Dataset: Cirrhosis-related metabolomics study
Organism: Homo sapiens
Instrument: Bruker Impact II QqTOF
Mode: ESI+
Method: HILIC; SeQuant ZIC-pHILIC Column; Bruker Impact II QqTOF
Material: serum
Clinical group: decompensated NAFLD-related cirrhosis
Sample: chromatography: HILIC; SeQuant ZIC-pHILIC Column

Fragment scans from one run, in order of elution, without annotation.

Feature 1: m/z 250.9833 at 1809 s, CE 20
241.9889 100
223.9767 83
196.9667 64

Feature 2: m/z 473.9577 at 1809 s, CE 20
473.9596 100

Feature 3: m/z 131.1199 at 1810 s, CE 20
86.0961 100
73.0644 83

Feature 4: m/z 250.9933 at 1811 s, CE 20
241.9876 90
223.9780 100
196.9677 53

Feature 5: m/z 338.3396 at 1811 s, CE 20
90.0545 100

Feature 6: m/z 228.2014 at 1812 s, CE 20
109.1022 51
95.0856 100
81.0697 50

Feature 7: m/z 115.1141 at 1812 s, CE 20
72.0807 100

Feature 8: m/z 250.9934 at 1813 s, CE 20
241.9873 64
223.9753 100
196.9665 53

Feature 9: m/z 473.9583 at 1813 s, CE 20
473.9592 100

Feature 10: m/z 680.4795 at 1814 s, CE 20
664.4595 53
663.4541 100
607.3884 26

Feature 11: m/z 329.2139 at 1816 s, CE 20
91.0540 100

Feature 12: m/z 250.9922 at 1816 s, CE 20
250.9900 45
241.9886 77
223.9771 100
196.9661 64

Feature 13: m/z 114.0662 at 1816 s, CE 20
70.0653 100

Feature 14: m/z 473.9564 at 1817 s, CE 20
473.9579 100

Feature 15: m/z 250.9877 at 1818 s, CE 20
250.9885 58
241.9876 88
223.9774 100
196.9663 47

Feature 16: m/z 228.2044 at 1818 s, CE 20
109.1023 58
95.0858 100
83.0857 45
81.0701 69
67.0546 54

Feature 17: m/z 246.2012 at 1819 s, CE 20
246.2051 100

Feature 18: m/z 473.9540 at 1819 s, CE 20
473.9550 100
464.9584 69

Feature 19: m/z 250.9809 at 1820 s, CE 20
241.9885 100
223.9763 92
196.9662 59

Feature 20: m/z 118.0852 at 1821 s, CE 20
72.0807 100

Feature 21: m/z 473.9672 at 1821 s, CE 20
473.9607 100
464.9570 59

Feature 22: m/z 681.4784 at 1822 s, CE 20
665.4653 13
664.4587 44
663.4578 100
607.3945 20

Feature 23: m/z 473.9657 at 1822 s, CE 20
473.9611 100
464.9607 69

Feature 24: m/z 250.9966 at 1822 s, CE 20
241.9883 100
223.9760 96
196.9662 82

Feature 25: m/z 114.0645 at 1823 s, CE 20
114.0667 100
70.0648 57

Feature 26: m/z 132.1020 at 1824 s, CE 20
86.0963 100

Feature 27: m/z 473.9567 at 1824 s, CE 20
473.9599 99
464.9619 100

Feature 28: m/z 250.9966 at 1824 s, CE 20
241.9877 100
223.9761 97
196.9664 74

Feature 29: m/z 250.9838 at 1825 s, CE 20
241.9874 93
223.9774 100
196.9663 60

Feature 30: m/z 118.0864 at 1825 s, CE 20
72.0811 100
